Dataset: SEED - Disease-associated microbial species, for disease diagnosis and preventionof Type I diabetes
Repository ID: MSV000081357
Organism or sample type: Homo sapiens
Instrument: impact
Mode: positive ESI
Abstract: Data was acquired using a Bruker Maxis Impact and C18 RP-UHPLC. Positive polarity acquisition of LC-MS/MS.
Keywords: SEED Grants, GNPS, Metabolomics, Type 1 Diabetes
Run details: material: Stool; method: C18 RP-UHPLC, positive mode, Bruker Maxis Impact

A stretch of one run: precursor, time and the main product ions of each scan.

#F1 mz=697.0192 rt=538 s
81.033 25
117.095 84
157.108 53
175.138 67
186.130 48
233.178 46
337.118 37
349.193 27
389.261 93
447.305 74
505.347 100
563.401 52
564.403 24
621.428 50
679.474 50
693.483 39
694.473 38
694.987 28
695.440 25
695.493 42

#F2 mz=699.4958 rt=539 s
117.093 1
175.139 1
389.262 1
447.305 1
505.347 1
563.392 1
697.470 1
699.496 100

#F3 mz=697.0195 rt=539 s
117.094 93
157.108 32
175.138 70
186.130 56
233.183 39
313.209 40
331.217 41
371.253 26
389.261 100
447.306 99
505.345 70
563.390 49
564.394 24
621.432 42
622.438 23
679.477 32
680.481 29
693.471 24
694.484 41
695.485 44

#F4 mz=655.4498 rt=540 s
87.043 2
226.955 1
305.165 3
311.302 2
312.308 1
337.114 34
338.118 32
339.120 7
340.119 1
365.150 1
520.788 1
603.429 1
608.047 1
618.444 1
619.433 2
632.449 6
632.946 4
633.441 2
651.937 1
652.091 5
652.182 1
652.419 9
652.760 3
652.951 3
653.169 1
653.456 11
655.450 100

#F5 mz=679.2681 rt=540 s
337.115 53
338.117 11
365.077 2
365.146 100
366.150 25
367.154 3
676.471 3
677.419 3
677.480 5

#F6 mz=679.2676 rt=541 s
337.114 49
338.118 11
365.146 100
366.150 27
367.152 3
675.967 2
676.462 2
677.471 7

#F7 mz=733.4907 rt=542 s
175.140 2
337.113 2
414.315 2
563.385 3
698.492 3
699.319 2
699.409 5
699.494 100
699.997 80
700.500 49
701.003 16
701.507 4
707.477 4
707.979 4
708.485 2
730.521 3
731.180 3
731.499 4
731.535 7
731.822 2

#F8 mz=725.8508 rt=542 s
175.134 1
337.112 2
380.245 1
389.259 2
409.781 1
438.304 2
467.313 1
496.341 2
505.343 1
525.367 1
593.341 2
594.347 2
621.333 3
621.429 1
679.469 1
680.497 1
699.497 2
699.992 2
706.497 1
707.470 1
722.484 2
722.865 1
723.411 2
723.497 3
725.851 100

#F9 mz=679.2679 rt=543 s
337.113 52
338.118 9
365.146 100
366.150 21
367.152 3
675.970 3
676.456 3
677.466 21

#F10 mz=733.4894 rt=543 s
117.090 3
175.135 3
217.100 2
357.287 4
447.302 3
505.348 4
563.383 3
698.481 4
698.989 3
699.385 3
699.496 100
699.898 3
699.996 76
700.500 44
700.998 17
701.500 2
702.471 4
702.975 4
707.471 3
707.987 3
708.493 2
730.013 2
730.510 10
731.487 7
731.979 3

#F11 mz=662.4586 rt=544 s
101.063 3
337.113 6
365.144 12
366.144 4
658.944 14
659.448 10
659.520 16
659.939 4
660.419 4
660.478 10
660.525 9
660.789 3
662.458 100

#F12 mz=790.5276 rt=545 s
158.968 3
226.958 2
337.116 4
365.146 9
366.150 3
445.241 3
447.335 2
490.826 2
759.047 2
787.046 3
787.233 2
787.557 7
788.043 5
788.506 3
788.556 6
790.526 100

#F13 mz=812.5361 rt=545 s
89.061 2
133.089 4
189.095 2
365.137 2
746.986 2
809.021 3
809.551 7
809.583 10
810.067 5
810.557 7
812.538 100

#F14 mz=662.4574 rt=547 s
101.063 4
337.118 3
365.146 6
599.443 4
658.944 17
659.446 13
659.526 13
659.914 3
660.451 4
660.524 4
660.775 3
660.932 2
662.457 100

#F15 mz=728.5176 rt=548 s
175.140 1
724.489 2
724.986 13
725.514 63
725.851 72
725.993 5
726.187 53
726.519 25
726.855 9
728.518 100

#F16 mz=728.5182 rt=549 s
117.094 1
175.141 1
447.302 1
724.987 7
725.514 32
725.851 35
725.937 1
725.991 2
726.185 23
726.520 13
726.853 5
728.517 100

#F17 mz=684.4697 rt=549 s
87.047 1
117.095 1
337.114 2
338.119 4
339.118 1
365.142 3
366.147 5
367.152 4
563.387 1
621.443 1
661.474 4
661.967 2
662.462 1
680.457 3
680.872 1
680.959 22
681.156 1
681.461 15
681.962 4
682.106 1
682.461 2
684.472 100

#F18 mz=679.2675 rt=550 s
337.113 42
338.119 9
365.146 100
366.149 21
367.151 3
661.470 2
676.462 2
677.464 9

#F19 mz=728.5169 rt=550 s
117.093 1
389.261 1
447.306 1
505.352 1
563.394 1
724.986 3
725.514 15
725.850 17
725.980 1
726.186 13
726.520 6
726.851 2
728.516 100

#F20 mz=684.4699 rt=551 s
87.046 1
117.096 1
337.114 1
338.121 1
339.109 1
365.140 2
366.148 4
367.151 3
447.299 1
493.946 1
632.448 1
661.466 4
661.966 3
662.471 1
664.959 1
679.485 1
680.462 1
680.961 18
681.461 14
681.964 4
682.476 4
684.471 100

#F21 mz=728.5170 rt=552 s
117.094 1
389.261 1
447.303 1
505.347 1
563.391 1
724.989 1
725.515 9
725.851 12
726.186 8
726.520 4
726.854 2
728.517 100

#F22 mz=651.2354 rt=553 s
337.114 100
338.118 22
339.121 3
648.461 13
648.961 9
649.344 5
649.459 4

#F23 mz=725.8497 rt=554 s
117.094 5
157.109 3
175.136 4
186.129 4
233.182 2
313.209 2
331.220 2
337.115 5
389.260 9
409.276 2
447.303 7
505.347 8
563.392 5
564.396 2
621.432 5
679.475 4
723.409 3
725.851 100

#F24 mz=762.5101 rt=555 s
337.113 6
445.240 2
727.505 5
728.009 3
728.437 4
728.516 100
728.922 2
729.019 91
729.522 42
730.022 16
730.519 3
736.504 2
759.570 6
760.586 2

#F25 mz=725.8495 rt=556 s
117.095 4
157.126 2
175.138 3
186.129 2
233.182 2
313.208 2
331.220 2
337.114 8
389.259 3
409.279 2
438.300 2
447.304 5
467.322 3
505.350 5
563.387 4
564.398 2
621.432 4
622.436 2
679.476 4
723.405 2
723.505 2
725.850 100

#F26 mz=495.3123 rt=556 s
90.978 8
158.969 11
226.961 16
342.854 3
400.855 5
493.337 6
493.676 6
495.314 100

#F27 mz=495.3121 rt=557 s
90.979 4
158.968 10
226.960 8
493.337 9
493.670 5
495.312 100

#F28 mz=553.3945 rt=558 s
158.972 4
226.959 2
300.892 2
322.878 2
550.390 2
550.637 4
551.356 5
551.648 3
551.840 2
553.397 100

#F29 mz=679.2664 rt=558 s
226.956 2
337.113 52
338.119 10
365.146 100
366.148 25
367.151 2
675.978 2
676.468 2
677.479 11

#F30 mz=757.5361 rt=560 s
157.108 1
175.135 1
389.262 1
447.304 1
505.342 1
563.396 1
621.434 1
679.472 1
725.852 1
727.509 1
728.015 1
728.514 3
729.023 1
737.516 1
754.009 2
754.522 3
755.010 1
755.443 1
755.542 1
755.582 1
756.017 1
757.538 100

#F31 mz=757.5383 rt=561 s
117.094 1
186.131 1
389.261 1
447.302 1
505.350 1
621.429 1
728.509 1
754.012 1
754.520 1
755.533 1
755.576 1
757.539 100

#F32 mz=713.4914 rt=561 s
87.047 2
101.061 1
117.094 1
157.108 1
157.126 1
331.219 1
351.737 1
389.259 2
398.881 1
399.222 1
409.277 1
438.301 2
438.805 1
447.301 1
448.309 1
467.317 2
467.823 1
496.351 1
505.356 1
525.872 1
554.380 1
563.392 1
621.460 1
677.485 1
679.478 2
689.136 1
690.489 5
690.996 4
709.979 2
710.481 4
710.994 1
711.513 2
711.984 1
713.493 100

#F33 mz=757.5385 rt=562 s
117.094 1
389.261 1
447.303 1
505.344 1
563.393 1
621.434 1
754.515 1
757.538 100

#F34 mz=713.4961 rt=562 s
87.046 1
108.090 1
117.095 1
157.109 1
157.125 1
175.138 1
186.130 1
313.210 1
371.251 1
389.265 2
399.220 1
438.299 1
438.807 1
447.309 2
467.319 2
496.341 1
505.344 2
525.865 1
554.388 1
563.395 1
575.393 1
621.441 2
622.440 1
679.477 1
680.476 1
690.491 5
690.987 3
691.486 1
709.988 2
710.497 3
710.572 1
710.997 1
711.474 1
711.817 1
711.992 1
713.493 100

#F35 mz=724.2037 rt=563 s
351.235 18
371.252 18
389.260 23
409.278 30
438.298 54
447.303 33
467.324 42
496.339 22
505.347 22
525.362 39
525.870 17
563.390 23
621.433 24
667.344 16
679.484 16
721.012 20
721.503 100
722.012 62
722.519 42

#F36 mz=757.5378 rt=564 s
117.094 1
389.260 1
447.304 1
505.343 1
563.390 1
757.538 100

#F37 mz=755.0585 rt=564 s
117.094 58
157.107 33
157.127 18
175.139 87
186.130 54
215.150 22
233.182 29
313.208 25
331.221 22
371.251 28
389.262 59
447.303 100
448.308 31
505.347 83
506.350 32
563.389 79
564.392 26
621.433 65
622.441 22
679.478 50
680.481 24
737.518 59
738.527 22
751.531 35
752.168 23
752.522 51
753.510 61

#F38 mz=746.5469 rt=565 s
87.046 4
117.093 17
157.109 11
175.138 14
186.131 7
233.181 8
313.205 7
331.219 7
371.254 5
389.260 17
390.264 4
447.308 20
505.344 23
506.352 5
561.375 4
563.392 18
564.389 6
621.432 12
622.436 6
679.470 13
680.479 5
713.500 7
713.997 5
725.516 100
725.746 4
725.852 100
726.185 60
726.521 34
726.857 13
727.509 4
737.516 13
738.520 6
743.521 11
744.015 5
744.531 7
744.861 4

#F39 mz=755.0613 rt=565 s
99.084 20
117.094 64
157.108 51
175.139 46
186.130 41
215.150 25
233.180 38
313.205 20
331.222 31
389.261 80
390.266 20
447.302 100
448.307 27
505.347 91
506.348 18
563.391 71
564.390 24
621.435 54
622.440 27
679.475 73
680.480 21
737.517 46
738.521 19
751.533 43
752.177 23
752.525 34
752.847 21
753.510 54

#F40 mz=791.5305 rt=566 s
365.143 3
756.528 2
757.539 100
758.039 88
758.542 45
759.042 17
759.544 4
